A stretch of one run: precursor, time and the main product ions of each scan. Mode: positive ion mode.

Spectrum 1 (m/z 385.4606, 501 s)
133.0911 = 133 | 149.0746 = 134 | 163.0918 = 145 | 173.1112 = 152 | 185.1247 = 209 | 203.0983 = 147 | 213.1252 = 200 | 215.0780 = 184 | 217.1863 = 205 | 231.0775 = 132 | 255.1672 = 135 | 257.1091 = 191 | 277.1614 = 166 | 293.1742 = 113 | 307.1638 = 122 | 321.1804 = 154 | 337.2107 = 115 | 339.1558 = 172 | 349.1828 = 467 | 350.2138 = 226 | 367.1825 = 1000 | 368.1825 = 280

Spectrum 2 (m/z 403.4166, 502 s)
149.0797 = 41 | 187.1097 = 82 | 201.1753 = 67 | 205.1230 = 48 | 235.0409 = 38 | 243.1731 = 39 | 253.1255 = 38 | 257.1169 = 41 | 271.2078 = 40 | 289.1843 = 36 | 291.1999 = 68 | 321.1417 = 49 | 331.1478 = 36 | 337.0947 = 37 | 339.2419 = 79 | 349.1342 = 188 | 350.1937 = 45 | 355.0850 = 46 | 367.2079 = 556 | 368.2227 = 211 | 385.1928 = 1000 | 386.2083 = 336

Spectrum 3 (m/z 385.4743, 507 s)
135.0674 = 79 | 159.0981 = 89 | 185.0343 = 89 | 201.1046 = 144 | 213.1029 = 126 | 215.1984 = 135 | 217.1917 = 81 | 231.1039 = 161 | 241.1426 = 106 | 243.0846 = 87 | 255.1549 = 99 | 261.0836 = 131 | 285.1051 = 79 | 309.1433 = 79 | 311.1610 = 104 | 321.2043 = 161 | 331.1990 = 139 | 337.1758 = 119 | 339.2012 = 189 | 349.2068 = 345 | 367.2158 = 1000 | 368.1714 = 166

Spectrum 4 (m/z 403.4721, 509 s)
147.0859 = 59 | 159.0789 = 69 | 202.0813 = 57 | 235.1285 = 75 | 271.1582 = 65 | 275.1930 = 54 | 289.0690 = 56 | 291.0526 = 62 | 305.1337 = 59 | 307.2271 = 67 | 329.1231 = 54 | 333.1438 = 76 | 337.1801 = 55 | 339.2091 = 53 | 349.2341 = 160 | 357.1317 = 52 | 357.9411 = 55 | 367.2061 = 667 | 368.2389 = 72 | 374.1712 = 55 | 385.2297 = 1000 | 386.1620 = 172

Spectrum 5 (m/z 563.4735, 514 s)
203.0426 = 134 | 246.9926 = 48 | 249.1135 = 107 | 273.1064 = 178 | 275.0773 = 89 | 284.9838 = 51 | 293.2321 = 52 | 301.0385 = 49 | 353.1430 = 195 | 354.0307 = 51 | 371.1440 = 1000 | 372.1539 = 182 | 405.1201 = 61 | 423.0968 = 315 | 424.0424 = 84 | 475.0715 = 455 | 476.0995 = 135 | 493.0797 = 732 | 494.0697 = 242 | 495.0086 = 53 | 545.0886 = 795 | 546.1385 = 214

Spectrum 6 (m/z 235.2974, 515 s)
116.9870 = 95 | 119.0855 = 247 | 131.0594 = 201 | 137.0333 = 114 | 139.0751 = 173 | 143.9975 = 102 | 147.0965 = 583 | 151.0192 = 104 | 157.0743 = 389 | 159.0671 = 946 | 161.0425 = 194 | 162.0308 = 105 | 175.0914 = 844 | 176.1548 = 343 | 185.0729 = 368 | 189.1175 = 1000 | 191.1092 = 633 | 193.0557 = 221 | 203.0655 = 628 | 205.0196 = 116 | 207.0897 = 431 | 217.0471 = 387

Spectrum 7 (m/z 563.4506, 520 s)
203.0706 = 35 | 249.0417 = 67 | 255.0099 = 33 | 273.0746 = 158 | 275.0506 = 76 | 276.0274 = 33 | 285.0347 = 29 | 300.9759 = 24 | 303.0779 = 45 | 353.0802 = 125 | 371.1271 = 1000 | 372.1006 = 175 | 423.0899 = 136 | 465.0992 = 35 | 475.0548 = 322 | 476.0878 = 61 | 493.0923 = 420 | 494.0135 = 98 | 495.0809 = 52 | 527.1443 = 58 | 545.1015 = 587 | 546.1089 = 237

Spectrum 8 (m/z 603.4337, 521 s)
313.0712 = 37 | 393.1302 = 97 | 394.1305 = 21 | 435.1252 = 294 | 436.0466 = 40 | 481.1752 = 23 | 541.1404 = 216 | 542.1113 = 67 | 559.0928 = 171 | 560.1071 = 51 | 561.2001 = 41 | 585.0779 = 1000 | 586.0881 = 276 | 587.0934 = 64

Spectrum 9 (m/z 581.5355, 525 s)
193.0167 = 73 | 194.9548 = 48 | 230.9510 = 29 | 245.0243 = 37 | 273.0596 = 168 | 291.0572 = 1000 | 292.0563 = 119 | 317.0755 = 43 | 371.1570 = 46 | 395.1019 = 28 | 413.1247 = 201 | 414.1074 = 61 | 423.0809 = 63 | 441.0713 = 126 | 442.1488 = 37 | 466.9742 = 30 | 483.0214 = 52 | 485.0333 = 31 | 545.0997 = 116 | 546.1172 = 50 | 563.0992 = 556 | 564.1245 = 229

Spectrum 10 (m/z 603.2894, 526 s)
313.0349 = 145 | 391.1663 = 25 | 393.0581 = 50 | 435.1188 = 318 | 436.1320 = 73 | 437.0724 = 24 | 481.0897 = 46 | 541.1418 = 222 | 542.1387 = 88 | 543.0983 = 74 | 559.1267 = 298 | 560.1110 = 97 | 561.1681 = 32 | 567.2439 = 26 | 584.2300 = 30 | 585.1044 = 1000 | 586.0903 = 328 | 587.0929 = 146

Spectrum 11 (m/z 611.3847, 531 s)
289.0786 = 47 | 291.0458 = 130 | 303.0167 = 50 | 321.0000 = 45 | 348.9755 = 135 | 366.9831 = 43 | 411.1413 = 154 | 412.1303 = 41 | 425.0254 = 41 | 443.0832 = 50 | 453.0337 = 156 | 454.0945 = 51 | 471.0333 = 1000 | 472.0063 = 188 | 473.0330 = 55 | 489.0188 = 157 | 513.0410 = 542 | 514.0077 = 98 | 515.0878 = 64 | 575.0825 = 44 | 593.0303 = 542 | 594.0624 = 179

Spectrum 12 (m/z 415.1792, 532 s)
117.1331 = 41 | 119.0703 = 1000 | 127.0138 = 69 | 133.0251 = 203 | 215.2091 = 40 | 251.0694 = 62 | 257.1467 = 40 | 258.2093 = 44 | 259.0026 = 113 | 269.1095 = 49 | 279.0679 = 69 | 290.0723 = 50 | 295.0453 = 257 | 301.0014 = 60 | 303.3373 = 49 | 305.1759 = 43 | 329.0739 = 86 | 342.8979 = 43 | 351.0483 = 56 | 394.9987 = 114 | 395.2322 = 165 | 397.1998 = 244

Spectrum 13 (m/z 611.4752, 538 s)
313.0847 = 164 | 321.0358 = 223 | 337.1364 = 118 | 339.1563 = 128 | 355.1692 = 313 | 373.1113 = 306 | 383.1469 = 835 | 427.1389 = 249 | 453.0033 = 165 | 471.0171 = 626 | 513.0193 = 409 | 515.0424 = 118 | 533.2020 = 157 | 551.1671 = 139 | 559.1405 = 287 | 565.0259 = 157 | 575.1146 = 118 | 577.0739 = 853 | 592.1835 = 243 | 593.0506 = 720 | 594.0721 = 301 | 595.0374 = 1000

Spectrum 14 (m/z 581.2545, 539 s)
168.9760 = 69 | 193.0245 = 86 | 195.0207 = 80 | 204.9249 = 68 | 255.0566 = 60 | 273.0281 = 431 | 291.0514 = 871 | 292.0263 = 111 | 375.1257 = 64 | 395.0304 = 88 | 405.0081 = 67 | 411.1301 = 60 | 413.1589 = 640 | 413.9859 = 62 | 424.0652 = 72 | 441.1400 = 435 | 442.0690 = 113 | 483.0425 = 126 | 545.1353 = 113 | 562.0913 = 343 | 563.0857 = 1000 | 564.1058 = 184

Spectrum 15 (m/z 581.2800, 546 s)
245.1355 = 72 | 273.1141 = 97 | 291.0562 = 459 | 371.0981 = 104 | 395.0475 = 64 | 409.1293 = 64 | 413.1802 = 330 | 441.0363 = 102 | 495.1306 = 124 | 504.0642 = 67 | 509.9370 = 84 | 518.0905 = 69 | 523.1169 = 92 | 527.1248 = 102 | 539.9891 = 82 | 544.2904 = 69 | 545.0823 = 441 | 546.0349 = 224 | 562.1016 = 441 | 563.1062 = 1000 | 564.1605 = 370 | 565.2188 = 99

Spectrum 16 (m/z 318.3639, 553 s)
106.1304 = 98 | 111.1279 = 61 | 121.1155 = 77 | 138.0531 = 55 | 172.9904 = 101 | 198.1182 = 69 | 209.2092 = 57 | 211.0291 = 69 | 251.9117 = 67 | 265.2977 = 71 | 270.1683 = 76 | 271.0944 = 77 | 280.2642 = 100 | 282.2489 = 836 | 283.2419 = 148 | 297.7407 = 75 | 298.1776 = 425 | 299.0320 = 146 | 299.2074 = 101 | 300.1785 = 1000 | 301.1859 = 242 | 308.0531 = 64

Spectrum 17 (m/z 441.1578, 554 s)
161.0912 = 76 | 213.1045 = 181 | 231.0758 = 211 | 241.1185 = 84 | 253.0847 = 98 | 265.1173 = 103 | 271.1545 = 90 | 281.1266 = 392 | 282.1643 = 109 | 283.1733 = 109 | 299.0601 = 175 | 307.1570 = 82 | 321.1361 = 85 | 325.1743 = 107 | 387.2662 = 107 | 403.1963 = 148 | 405.2017 = 338 | 406.2036 = 172 | 421.2057 = 657 | 422.2061 = 286 | 423.2173 = 1000 | 424.2241 = 291

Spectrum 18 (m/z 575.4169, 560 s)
287.0103 = 25 | 515.0957 = 45 | 533.0048 = 45 | 539.0837 = 103 | 540.1096 = 29 | 557.0708 = 1000 | 558.0510 = 373 | 559.0667 = 80

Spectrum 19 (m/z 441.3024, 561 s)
173.0980 = 68 | 189.0709 = 44 | 213.0606 = 39 | 255.1930 = 42 | 259.0919 = 47 | 261.0969 = 51 | 263.1606 = 66 | 269.0870 = 44 | 281.1329 = 74 | 299.1021 = 58 | 307.1296 = 44 | 334.9781 = 49 | 377.1973 = 39 | 395.2261 = 63 | 405.1919 = 212 | 406.2290 = 61 | 407.1873 = 47 | 421.2064 = 73 | 422.2204 = 176 | 423.2490 = 1000 | 424.1870 = 198 | 425.1694 = 63

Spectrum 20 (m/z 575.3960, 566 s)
228.9991 = 26 | 269.0385 = 27 | 286.9812 = 24 | 367.1743 = 32 | 385.0388 = 27 | 391.1646 = 34 | 407.3115 = 58 | 409.0806 = 33 | 423.1988 = 30 | 425.2022 = 28 | 443.3453 = 37 | 475.0490 = 28 | 497.3247 = 27 | 515.1042 = 55 | 516.2804 = 32 | 532.9803 = 23 | 539.0555 = 96 | 539.9967 = 51 | 556.0988 = 69 | 557.0656 = 1000 | 558.0659 = 406 | 559.0911 = 118

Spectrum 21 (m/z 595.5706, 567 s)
297.1150 = 42 | 325.0913 = 76 | 339.1171 = 43 | 350.1514 = 50 | 367.0878 = 824 | 368.1252 = 225 | 369.0774 = 53 | 391.0860 = 49 | 409.0984 = 741 | 410.1673 = 272 | 427.1080 = 749 | 428.1653 = 157 | 429.0942 = 41 | 535.0354 = 248 | 536.1382 = 68 | 549.0571 = 69 | 559.0052 = 98 | 576.0864 = 50 | 576.6694 = 68 | 577.0183 = 1000 | 578.0612 = 217 | 579.1225 = 92

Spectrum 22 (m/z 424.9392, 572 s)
171.1199 = 144 | 189.0746 = 404 | 213.0512 = 164 | 225.1120 = 90 | 227.1255 = 149 | 229.1071 = 428 | 265.1395 = 224 | 267.0906 = 203 | 281.1201 = 185 | 283.1329 = 207 | 285.1030 = 109 | 325.1674 = 97 | 335.1719 = 133 | 337.1441 = 180 | 353.1086 = 135 | 387.1866 = 187 | 389.2014 = 162 | 397.1706 = 145 | 405.2602 = 555 | 406.2049 = 139 | 407.2391 = 1000 | 408.1587 = 177

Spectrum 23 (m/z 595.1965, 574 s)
273.0653 = 104 | 285.1093 = 85 | 287.0764 = 87 | 291.0694 = 90 | 303.0765 = 991 | 304.0811 = 279 | 305.0726 = 80 | 330.2813 = 446 | 331.0609 = 77 | 367.0966 = 79 | 409.1411 = 102 | 425.1826 = 97 | 427.0823 = 96 | 453.0884 = 299 | 471.0862 = 130 | 495.0661 = 179 | 496.0939 = 81 | 559.0728 = 79 | 575.1164 = 296 | 576.1539 = 163 | 577.0745 = 1000 | 578.0562 = 276

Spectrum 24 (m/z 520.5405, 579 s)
184.0156 = 1000 | 185.0164 = 47 | 502.2632 = 811 | 503.2899 = 256 | 504.3083 = 33

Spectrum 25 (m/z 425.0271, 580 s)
211.0823 = 178 | 243.0632 = 151 | 251.2007 = 109 | 261.1019 = 198 | 263.1060 = 147 | 267.1282 = 223 | 281.1077 = 166 | 283.0920 = 209 | 285.1886 = 139 | 293.1393 = 254 | 305.1183 = 125 | 309.1267 = 163 | 319.1319 = 267 | 337.1726 = 166 | 353.1689 = 155 | 379.3351 = 109 | 387.2217 = 140 | 389.2164 = 583 | 405.2026 = 628 | 406.2814 = 155 | 407.2380 = 1000 | 408.1958 = 229

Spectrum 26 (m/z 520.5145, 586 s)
184.0334 = 1000 | 185.0807 = 94 | 224.0888 = 26 | 233.0327 = 27 | 243.0534 = 25 | 264.1627 = 21 | 286.9350 = 25 | 389.2422 = 35 | 460.2304 = 26 | 461.1774 = 26 | 462.2634 = 20 | 484.2266 = 21 | 485.0984 = 42 | 486.1187 = 25 | 501.0229 = 25 | 501.2760 = 44 | 502.2504 = 856 | 503.2473 = 308 | 504.1763 = 52 | 507.1469 = 23 | 509.4610 = 20

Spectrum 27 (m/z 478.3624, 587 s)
263.1935 = 41 | 337.2355 = 587 | 338.2354 = 137 | 431.2039 = 30 | 441.2368 = 23 | 451.1986 = 23 | 458.2462 = 47 | 459.2440 = 77 | 460.2148 = 1000 | 461.1998 = 273

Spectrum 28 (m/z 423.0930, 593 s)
173.0710 = 190 | 225.0961 = 264 | 227.1105 = 136 | 241.0584 = 152 | 255.0371 = 184 | 257.0715 = 345 | 263.1407 = 217 | 265.1617 = 361 | 269.1486 = 186 | 281.1269 = 162 | 283.1076 = 1000 | 284.1906 = 212 | 317.1399 = 204 | 333.1588 = 174 | 335.1062 = 187 | 337.0855 = 151 | 351.1318 = 192 | 387.1566 = 291 | 403.1724 = 504 | 404.1990 = 313 | 405.2320 = 570 | 406.1995 = 150

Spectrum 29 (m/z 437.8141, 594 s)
229.1595 = 82 | 249.1871 = 97 | 295.1456 = 77 | 307.1506 = 68 | 321.1701 = 147 | 335.1831 = 74 | 339.1379 = 74 | 349.1130 = 158 | 350.0954 = 61 | 353.1182 = 199 | 355.1935 = 68 | 365.2195 = 183 | 367.1239 = 218 | 373.1703 = 77 | 391.2010 = 826 | 392.2676 = 205 | 401.2146 = 108 | 409.1925 = 1000 | 410.2086 = 246 | 419.1945 = 721 | 420.2268 = 165 | 421.2620 = 180

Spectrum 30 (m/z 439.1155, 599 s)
229.1437 = 153 | 239.1159 = 128 | 241.0826 = 129 | 261.1073 = 131 | 275.1180 = 221 | 283.1360 = 146 | 297.0985 = 229 | 349.1445 = 146 | 351.1218 = 176 | 367.0833 = 152 | 369.1580 = 142 | 391.2285 = 404 | 393.2512 = 188 | 403.2198 = 242 | 409.1736 = 484 | 410.2268 = 173 | 411.2403 = 167 | 419.1310 = 556 | 420.2068 = 154 | 421.2043 = 1000 | 422.2657 = 255 | 423.2045 = 539

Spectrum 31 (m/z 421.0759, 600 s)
225.0693 = 324 | 251.0798 = 346 | 257.1094 = 218 | 263.0673 = 307 | 265.0873 = 187 | 271.1083 = 201 | 277.1034 = 518 | 279.0876 = 849 | 280.0249 = 182 | 289.1380 = 222 | 295.1717 = 251 | 305.0931 = 270 | 307.0786 = 212 | 317.1653 = 178 | 319.1602 = 180 | 333.1663 = 387 | 337.1085 = 185 | 349.0886 = 534 | 351.1445 = 352 | 391.2789 = 306 | 401.1884 = 414 | 403.2365 = 1000

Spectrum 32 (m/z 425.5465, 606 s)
187.1294 = 126 | 197.1471 = 87 | 209.1626 = 263 | 227.1452 = 102 | 243.0721 = 227 | 244.0737 = 451 | 245.1338 = 341 | 249.1567 = 76 | 257.1379 = 116 | 267.1555 = 562 | 268.1356 = 98 | 283.1606 = 72 | 285.1432 = 337 | 286.1077 = 75 | 319.1860 = 100 | 339.1803 = 69 | 380.2266 = 76 | 389.2227 = 269 | 406.2716 = 1000 | 407.2748 = 619 | 408.3023 = 99 | 409.1920 = 78

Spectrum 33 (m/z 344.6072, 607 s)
102.0839 = 703 | 120.0967 = 1000 | 163.0966 = 53 | 177.0843 = 191 | 178.8969 = 84 | 186.0844 = 82 | 201.1156 = 60 | 230.0219 = 69 | 239.9585 = 42 | 240.1924 = 222 | 245.0844 = 106 | 247.9910 = 59 | 282.3240 = 180 | 283.0677 = 186 | 300.2794 = 781 | 301.3690 = 54 | 315.9592 = 62 | 317.0843 = 77 | 325.1413 = 289 | 325.9281 = 84

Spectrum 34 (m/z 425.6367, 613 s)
187.1035 = 133 | 209.0815 = 322 | 225.1265 = 101 | 227.1402 = 139 | 239.2061 = 82 | 243.1042 = 413 | 244.1181 = 676 | 245.0706 = 437 | 246.1554 = 96 | 249.0929 = 148 | 267.1283 = 615 | 268.1289 = 188 | 281.1070 = 102 | 283.0997 = 288 | 285.1160 = 417 | 286.1269 = 151 | 301.0673 = 188 | 389.1245 = 143 | 406.2403 = 492 | 407.2349 = 1000 | 408.2295 = 212 | 409.2402 = 265

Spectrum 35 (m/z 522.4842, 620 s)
184.0195 = 1000 | 185.0656 = 49 | 399.0515 = 30 | 504.2721 = 821 | 505.2849 = 216 | 506.2752 = 24

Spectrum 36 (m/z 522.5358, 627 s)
163.1348 = 43 | 184.0240 = 1000 | 185.0398 = 46 | 352.0531 = 37 | 367.9359 = 38 | 373.2401 = 39 | 380.0844 = 41 | 391.2457 = 83 | 408.1484 = 41 | 426.7690 = 42 | 429.3351 = 32 | 433.1745 = 35 | 465.1716 = 42 | 476.0995 = 48 | 477.1265 = 41 | 481.1460 = 40 | 489.0761 = 32 | 503.2041 = 192 | 504.2689 = 810 | 505.2312 = 160 | 506.3181 = 120 | 512.2188 = 101

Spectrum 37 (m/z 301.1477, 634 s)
143.0220 = 131 | 172.1788 = 107 | 181.0960 = 342 | 184.9112 = 139 | 185.1668 = 159 | 193.0782 = 243 | 201.0546 = 232 | 205.1978 = 202 | 225.1485 = 103 | 232.1780 = 215 | 242.0530 = 150 | 243.2439 = 106 | 245.0215 = 191 | 253.2652 = 269 | 256.1772 = 115 | 263.0566 = 419 | 264.1172 = 212 | 265.1711 = 111 | 271.1324 = 133 | 281.0616 = 680 | 282.1305 = 1000 | 282.3161 = 167

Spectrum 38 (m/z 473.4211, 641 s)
215.1717 = 136 | 219.0198 = 75 | 251.0589 = 199 | 271.1395 = 92 | 295.1145 = 124 | 296.1028 = 82 | 313.1477 = 170 | 325.1096 = 150 | 331.1494 = 103 | 337.2108 = 94 | 339.1180 = 95 | 343.0727 = 219 | 345.1843 = 92 | 349.0940 = 107 | 385.1223 = 187 | 389.1354 = 96 | 404.0801 = 78 | 419.2534 = 158 | 437.1955 = 459 | 438.1600 = 109 | 455.2535 = 1000 | 456.2175 = 439

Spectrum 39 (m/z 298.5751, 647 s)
100.0494 = 37 | 147.0997 = 84 | 168.1084 = 68 | 173.1006 = 62 | 179.8997 = 78 | 180.9767 = 50 | 188.1782 = 43 | 195.1007 = 43 | 217.1845 = 84 | 218.1154 = 50 | 225.2719 = 55 | 232.7725 = 52 | 234.2404 = 51 | 253.0961 = 43 | 261.1614 = 135 | 262.9955 = 68 | 279.1827 = 1000 | 279.8403 = 53 | 280.0862 = 215 | 281.0884 = 92 | 282.2407 = 78 | 295.0836 = 47

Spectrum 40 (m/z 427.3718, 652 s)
123.1442 = 169 | 149.1063 = 85 | 161.1085 = 65 | 191.0896 = 100 | 231.1057 = 62 | 251.1113 = 61 | 261.1334 = 249 | 267.1525 = 77 | 269.1284 = 126 | 271.1104 = 150 | 283.1200 = 180 | 284.0722 = 103 | 285.1348 = 227 | 287.1225 = 225 | 321.1808 = 143 | 325.1859 = 144 | 339.1977 = 259 | 353.2582 = 60 | 391.2622 = 148 | 407.2676 = 94 | 409.2578 = 1000 | 410.2817 = 224

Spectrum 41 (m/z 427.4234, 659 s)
123.1191 = 178 | 149.1046 = 83 | 261.0905 = 163 | 267.1647 = 57 | 269.2064 = 132 | 271.1500 = 142 | 283.1041 = 141 | 284.2099 = 121 | 285.1144 = 192 | 287.0720 = 177 | 303.1204 = 60 | 312.2379 = 55 | 321.2249 = 79 | 325.1694 = 162 | 339.1996 = 306 | 369.2351 = 136 | 383.2240 = 51 | 391.2388 = 73 | 407.2984 = 64 | 408.2428 = 74 | 409.2567 = 1000 | 410.2283 = 322

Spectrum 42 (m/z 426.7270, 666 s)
189.0410 = 174 | 201.0761 = 96 | 203.0940 = 127 | 231.0942 = 90 | 255.1426 = 245 | 256.1623 = 90 | 265.0476 = 163 | 267.1702 = 109 | 283.0969 = 734 | 285.1328 = 868 | 286.1336 = 129 | 301.1395 = 385 | 302.0976 = 91 | 324.2943 = 498 | 325.3124 = 146 | 337.1673 = 188 | 355.1631 = 108 | 379.2002 = 198 | 389.2343 = 124 | 407.2128 = 1000 | 408.2948 = 204 | 409.2211 = 247

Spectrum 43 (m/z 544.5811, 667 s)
173.0957 = 60 | 175.0923 = 128 | 269.1406 = 205 | 270.1966 = 61 | 295.1897 = 65 | 365.3057 = 71 | 377.3047 = 1000 | 378.1938 = 194 | 393.2466 = 237 | 394.1078 = 60 | 394.3691 = 63 | 402.2096 = 78 | 411.2666 = 272 | 412.2340 = 99 | 445.1295 = 59 | 463.1781 = 301 | 465.2045 = 96 | 508.2573 = 59 | 510.3173 = 63 | 525.0806 = 84 | 526.3323 = 221 | 527.3079 = 229

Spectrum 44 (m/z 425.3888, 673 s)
173.0152 = 75 | 187.0792 = 80 | 205.0772 = 162 | 228.1409 = 62 | 229.1288 = 103 | 259.1636 = 62 | 265.1259 = 139 | 267.1305 = 94 | 281.1111 = 61 | 283.0917 = 190 | 285.1559 = 142 | 286.1392 = 65 | 301.0649 = 135 | 319.1046 = 75 | 323.1602 = 83 | 337.1223 = 127 | 379.2173 = 136 | 389.2259 = 139 | 406.2065 = 843 | 407.2375 = 1000 | 408.2437 = 285 | 409.1710 = 106

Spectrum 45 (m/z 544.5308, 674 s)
173.0726 = 139 | 377.2656 = 364 | 387.1546 = 125 | 393.1787 = 157 | 411.2375 = 128 | 463.1844 = 1000 | 464.2256 = 272 | 465.1993 = 468 | 466.2305 = 111 | 469.1580 = 94 | 470.1829 = 277 | 481.2466 = 123 | 487.1471 = 96 | 499.2670 = 94 | 510.2144 = 141 | 516.1967 = 331 | 517.0051 = 95 | 525.2799 = 388 | 526.1837 = 524 | 527.1709 = 236 | 527.3432 = 123 | 534.8029 = 106

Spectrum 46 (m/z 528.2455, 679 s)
255.0820 = 27 | 272.1314 = 31 | 273.0847 = 59 | 495.3469 = 27 | 509.3631 = 188 | 510.3499 = 1000 | 511.3112 = 331 | 512.3062 = 51

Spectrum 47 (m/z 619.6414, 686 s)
407.2406 = 75 | 408.6780 = 77 | 437.1623 = 78 | 455.3658 = 52 | 457.2718 = 61 | 499.3060 = 1000 | 500.3193 = 242 | 501.4011 = 138 | 505.2270 = 61 | 508.2031 = 90 | 509.0600 = 82 | 517.8035 = 67 | 542.2356 = 62 | 574.2345 = 81 | 575.3404 = 97 | 591.1467 = 56 | 598.3252 = 100 | 600.1969 = 127 | 600.3834 = 54 | 601.2899 = 152 | 602.3304 = 106 | 608.7097 = 63

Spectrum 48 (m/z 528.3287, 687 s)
255.1676 = 22 | 273.1601 = 29 | 315.0559 = 35 | 327.1415 = 193 | 328.0978 = 44 | 393.2119 = 21 | 429.0888 = 22 | 497.2638 = 22 | 509.3161 = 1000 | 510.2956 = 793 | 511.3303 = 256

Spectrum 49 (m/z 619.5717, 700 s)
331.0845 = 226 | 355.8970 = 213 | 417.0844 = 209 | 419.1780 = 233 | 437.1194 = 1000 | 520.8136 = 214 | 555.0847 = 292 | 559.0194 = 272 | 560.3953 = 248 | 560.9695 = 204 | 566.2427 = 295 | 574.2864 = 375 | 575.3749 = 217 | 577.0253 = 375 | 578.1443 = 207 | 583.2963 = 214 | 588.6498 = 274 | 597.9343 = 215 | 600.4440 = 377 | 601.2438 = 875 | 603.2562 = 205 | 609.1808 = 264

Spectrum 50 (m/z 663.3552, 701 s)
217.9835 = 73 | 336.1320 = 805 | 337.1621 = 137 | 354.1458 = 165 | 439.2666 = 48 | 449.1607 = 287 | 459.3658 = 67 | 462.8983 = 84 | 464.1462 = 50 | 506.2127 = 35 | 533.1608 = 41 | 549.2036 = 1000 | 550.2612 = 247 | 551.3026 = 190 | 552.3029 = 49 | 577.2343 = 50 | 607.2133 = 54 | 619.3422 = 35 | 620.3251 = 33 | 644.2770 = 43 | 646.3892 = 47 | 663.3614 = 202

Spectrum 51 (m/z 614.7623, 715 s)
177.0301 = 22 | 221.0621 = 65 | 265.0787 = 35 | 271.0005 = 44 | 283.0407 = 27 | 309.1497 = 21 | 314.7109 = 29 | 315.1600 = 70 | 353.1327 = 30 | 415.1812 = 196 | 416.1589 = 40 | 509.2145 = 30 | 553.3582 = 36 | 597.2838 = 1000 | 597.9965 = 49 | 598.2490 = 182 | 599.3182 = 24

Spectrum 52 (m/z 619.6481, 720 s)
221.0843 = 439 | 274.1779 = 730 | 332.0829 = 952 | 333.1155 = 382 | 349.2094 = 412 | 378.2406 = 630 | 381.2411 = 454 | 390.1828 = 449 | 398.1517 = 412 | 437.2338 = 1000 | 470.2719 = 365 | 545.1371 = 370 | 554.9911 = 546 | 564.1473 = 398 | 575.1250 = 513 | 575.3636 = 359 | 576.0217 = 459 | 578.8972 = 454 | 589.2404 = 413 | 600.1071 = 802 | 601.2796 = 918 | 602.1899 = 694

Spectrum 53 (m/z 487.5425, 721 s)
142.0842 = 325 | 244.0840 = 302 | 262.0844 = 213 | 291.0638 = 787 | 304.9641 = 516 | 334.2413 = 274 | 337.0222 = 218 | 345.3030 = 261 | 374.2405 = 290 | 391.1161 = 274 | 405.3342 = 548 | 422.0832 = 402 | 440.0535 = 386 | 441.2718 = 372 | 443.3983 = 1000 | 447.9911 = 473 | 452.2093 = 482 | 458.1468 = 246 | 465.7108 = 577 | 467.1812 = 498 | 469.1938 = 862 | 469.4264 = 422

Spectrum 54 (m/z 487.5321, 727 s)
305.0513 = 124 | 313.1705 = 127 | 315.1141 = 125 | 344.1865 = 219 | 397.2694 = 127 | 407.3965 = 176 | 409.1656 = 213 | 423.2882 = 177 | 424.2848 = 211 | 425.2183 = 315 | 426.2050 = 411 | 441.1810 = 1000 | 442.2383 = 182 | 443.2708 = 422 | 453.2142 = 124 | 454.0857 = 146 | 456.1484 = 115 | 467.1846 = 210 | 468.3224 = 320 | 469.2330 = 970 | 470.2923 = 525 | 471.3085 = 156

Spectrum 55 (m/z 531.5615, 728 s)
272.2336 = 105 | 274.1262 = 150 | 313.2450 = 154 | 382.2617 = 90 | 396.3633 = 318 | 397.1788 = 87 | 421.2368 = 222 | 431.2460 = 98 | 459.1012 = 119 | 469.1541 = 236 | 483.1085 = 179 | 485.2085 = 124 | 486.2709 = 88 | 489.6722 = 87 | 494.2892 = 144 | 496.2132 = 795 | 497.0824 = 265 | 499.8043 = 109 | 511.2996 = 273 | 512.2424 = 1000 | 513.2151 = 441 | 514.2478 = 649

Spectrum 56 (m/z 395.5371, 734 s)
185.1386 = 80 | 237.1786 = 55 | 241.1789 = 112 | 251.1431 = 288 | 253.1533 = 78 | 265.2169 = 58 | 269.1381 = 547 | 270.1977 = 149 | 271.1536 = 134 | 283.2076 = 81 | 293.1541 = 449 | 294.1406 = 83 | 297.1722 = 81 | 307.2260 = 208 | 308.2202 = 84 | 311.1849 = 993 | 312.1646 = 267 | 325.2194 = 146 | 335.2018 = 75 | 337.2560 = 77 | 377.2422 = 1000 | 378.2517 = 246

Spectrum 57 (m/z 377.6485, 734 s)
142.0873 = 81 | 155.1013 = 113 | 157.0788 = 722 | 158.1681 = 89 | 159.0930 = 952 | 160.1124 = 147 | 169.0852 = 88 | 171.1351 = 1000 | 172.1075 = 118 | 182.9969 = 113 | 185.1206 = 151 | 197.0968 = 345 | 199.1284 = 181 | 211.1458 = 78 | 251.1479 = 248 | 252.1127 = 99 | 253.1436 = 549 | 283.2068 = 109 | 293.1879 = 357 | 294.1285 = 91 | 297.2105 = 78 | 307.2079 = 126

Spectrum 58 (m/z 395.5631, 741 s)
185.0598 = 75 | 199.0990 = 70 | 210.0198 = 64 | 251.1525 = 199 | 252.1367 = 59 | 253.0659 = 150 | 255.1248 = 60 | 265.1448 = 52 | 269.1791 = 352 | 283.1923 = 57 | 293.1559 = 480 | 294.2214 = 70 | 297.1170 = 70 | 307.1534 = 260 | 311.1858 = 776 | 312.1369 = 132 | 325.2008 = 236 | 335.1321 = 142 | 337.2138 = 80 | 353.3159 = 119 | 376.3819 = 94 | 377.2456 = 1000

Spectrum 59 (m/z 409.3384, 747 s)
169.0855 = 72 | 199.1161 = 103 | 211.1174 = 721 | 215.0996 = 137 | 225.0615 = 97 | 237.1726 = 88 | 245.1301 = 76 | 251.1646 = 83 | 265.0906 = 189 | 267.1402 = 149 | 268.2056 = 73 | 269.1389 = 1000 | 270.0843 = 222 | 281.1472 = 109 | 283.1682 = 160 | 284.1138 = 119 | 285.1263 = 107 | 351.1979 = 116 | 389.2618 = 107 | 390.3119 = 81 | 391.2383 = 414 | 392.2228 = 102

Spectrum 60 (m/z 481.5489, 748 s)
355.1673 = 1000 | 356.1858 = 219 | 357.1702 = 31 | 453.3157 = 491 | 463.2754 = 25 | 465.1738 = 35

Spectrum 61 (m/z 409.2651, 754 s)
172.9953 = 257 | 189.0070 = 676 | 211.1129 = 513 | 225.0731 = 305 | 228.9990 = 208 | 237.0979 = 251 | 251.1488 = 203 | 263.1168 = 1000 | 265.0936 = 373 | 267.0742 = 271 | 269.1099 = 954 | 277.0718 = 265 | 281.0973 = 417 | 283.1157 = 702 | 285.0851 = 460 | 319.1805 = 288 | 321.2200 = 272 | 351.2475 = 214 | 381.2290 = 302 | 389.1517 = 372 | 390.2090 = 263 | 391.2523 = 796

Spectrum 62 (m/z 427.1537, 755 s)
189.0740 = 21 | 231.1391 = 23 | 249.2426 = 35 | 283.1588 = 31 | 285.1209 = 108 | 286.1080 = 21 | 301.1792 = 46 | 339.2554 = 30 | 381.3704 = 27 | 389.2152 = 30 | 391.2227 = 37 | 407.2762 = 148 | 408.2751 = 127 | 409.2394 = 1000 | 410.2320 = 240

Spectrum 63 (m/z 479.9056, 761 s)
303.0692 = 63 | 318.0403 = 78 | 319.0821 = 41 | 428.1530 = 23 | 433.2448 = 240 | 434.2206 = 70 | 435.2634 = 22 | 443.2323 = 421 | 444.1971 = 102 | 445.2069 = 29 | 446.2044 = 23 | 461.2120 = 1000 | 462.1860 = 259 | 463.2087 = 43

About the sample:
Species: Fungi
Mass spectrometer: amaZon X
Preparation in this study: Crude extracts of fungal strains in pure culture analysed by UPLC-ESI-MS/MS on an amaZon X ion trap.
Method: UPLC-ESI-MS/MS, amaZon X
Material: crude extract of pure fungal culture
Setting: root endosphere isolate
Data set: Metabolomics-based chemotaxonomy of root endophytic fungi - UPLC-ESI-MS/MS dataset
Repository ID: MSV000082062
